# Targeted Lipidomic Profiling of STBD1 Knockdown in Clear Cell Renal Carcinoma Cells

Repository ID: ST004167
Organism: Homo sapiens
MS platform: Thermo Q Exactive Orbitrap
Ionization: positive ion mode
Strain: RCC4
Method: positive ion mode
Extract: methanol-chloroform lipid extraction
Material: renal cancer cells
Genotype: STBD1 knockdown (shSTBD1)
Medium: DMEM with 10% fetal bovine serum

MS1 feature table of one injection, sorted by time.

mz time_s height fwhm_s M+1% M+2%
399.3084 1229 3.4e4 11 - -
548.8288 1229 2.8e4 10 - -
413.3244 1229 2.8e4 13 - -
379.9165 1229 2.8e4 11 - -
803.7832 1231 6.9e5 6 53 -
537.5219 1231 6.4e5 6 28 -
494.0253 1231 6.0e5 5 69 -
679.7192 1231 5.1e5 6 46 -
402.3949 1231 4.6e5 6 41 -
885.8588 1231 4.6e5 6 64 -
850.7175 1231 4.6e5 6 81 56
750.7564 1231 3.7e5 6 47 -
819.7780 1231 3.0e5 6 49 -
836.8292 1231 2.6e5 6 50 -
825.7652 1231 2.5e5 6 - -
559.5038 1231 2.3e5 5 - -
788.7984 1231 1.8e5 5 - -
787.7870 1231 1.6e5 6 - -
841.7600 1231 1.5e5 5 - -
833.8291 1231 1.4e5 6 71 -
803.8192 1231 1.4e5 5 - -
758.7596 1231 1.4e5 5 - -
624.8473 1231 1.3e5 13 - -
692.8350 1231 1.3e5 13 - -
746.7614 1231 1.2e5 6 - -
1058.0805 1231 1.2e5 6 - -
762.7922 1231 1.2e5 6 62 -
551.5020 1231 1.1e5 8 32 -
772.7370 1231 1.0e5 5 - -
817.7619 1231 1.0e5 6 - -
896.7971 1231 8.8e4 10 - -
266.1975 1231 8.5e4 6 - -
572.5262 1231 7.7e4 6 - -
242.9254 1231 7.6e4 10 - -
446.8880 1231 6.2e4 13 - -
1024.0470 1231 6.1e4 6 - -
968.8005 1231 5.5e4 8 - -
422.8820 1231 5.4e4 13 - -
822.7942 1231 5.2e4 6 - -
835.7715 1231 5.1e4 8 - -
344.2656 1231 4.9e4 6 - -
1039.7850 1231 4.8e4 5 - -
764.7711 1231 4.3e4 5 - -
242.1206 1231 4.1e4 13 - -
694.8325 1231 3.7e4 11 - -
922.8014 1231 3.3e4 11 46 -
385.2946 1231 3.2e4 202 - -
413.8852 1231 3.0e4 11 - -
514.8761 1231 3.0e4 15 - -
549.8608 1231 2.9e4 11 - -
762.8213 1231 2.8e4 13 - -
430.9141 1233 6.7e5 13 7 -
566.8891 1233 3.8e5 13 8 -
498.9015 1233 3.7e5 13 9 -
838.8387 1233 2.8e5 13 10 -
760.8222 1233 1.1e5 13 - -
294.9391 1233 1.1e5 15 - -
828.8112 1233 9.5e4 13 - -
424.8971 1233 8.0e4 23 - -
492.8848 1233 4.9e4 18 - -
830.8079 1233 4.6e4 10 - -
628.8601 1233 4.5e4 17 - -
696.8466 1233 4.3e4 13 - -
832.8212 1233 4.1e4 13 - -
490.8697 1233 4.1e4 13 - -
898.7971 1233 3.7e4 11 - -
1168.7504 1233 3.3e4 10 - -
583.8795 1233 3.1e4 10 - -
719.8540 1233 3.0e4 15 - -
443.3348 1233 2.5e4 18 - -
362.9263 1234 5.9e5 13 6 -
702.8639 1234 3.6e5 11 10 -
634.8764 1234 3.4e5 13 11 -
770.8515 1234 2.8e5 11 15 -
906.8269 1234 2.1e5 10 22 -
974.8142 1234 1.5e5 10 14 -
1042.8024 1234 1.2e5 10 - -
1110.7892 1234 9.6e4 10 24 -
1178.7783 1234 8.4e4 10 - -
1246.7655 1234 6.4e4 8 - -
964.7860 1234 5.6e4 13 - -
1032.7737 1234 5.3e4 11 - -
1314.7537 1234 4.3e4 8 - -
560.8723 1234 4.2e4 17 - -
1100.7604 1234 3.7e4 10 - -
608.8774 1234 3.3e4 18 - -
966.7835 1234 3.0e4 10 - -
651.8669 1234 2.9e4 10 - -
1236.7379 1234 2.8e4 7 - -
901.8115 1234 2.7e4 7 - -
1382.7405 1234 2.4e4 7 - -
1034.7714 1234 2.3e4 7 - -
453.1682 1236 7.2e4 22 24 -
872.8361 1236 2.6e4 7 - -
540.8899 1236 2.6e4 12 - -
912.7825 1238 5.2e4 10 - -
980.7702 1238 4.2e4 12 35 -
1116.7446 1238 2.8e4 10 - -
1184.7334 1238 2.7e4 8 - -
300.8956 1239 1.3e5 13 - -
504.8583 1239 1.1e5 12 - -
436.8708 1239 1.1e5 13 - -
368.8830 1239 1.0e5 13 - -
572.8463 1239 9.9e4 12 - -
640.8337 1239 8.9e4 12 - -
708.8210 1239 8.6e4 12 - -
232.9080 1239 8.3e4 13 - -
844.7957 1239 6.8e4 8 - -
776.8085 1239 6.7e4 12 - -
1048.7568 1239 4.4e4 10 - -
698.7921 1239 2.5e4 10 - -
766.7803 1239 2.3e4 12 - -
646.7905 1239 2.3e4 8 - -
306.8522 1241 6.4e4 13 - -
406.2547 1241 3.0e4 18 - -
442.8268 1241 2.7e4 8 - -
510.8147 1241 2.5e4 8 - -
630.8052 1241 2.5e4 12 - -
374.8394 1241 2.4e4 10 - -
284.8703 1243 2.8e4 17 - -
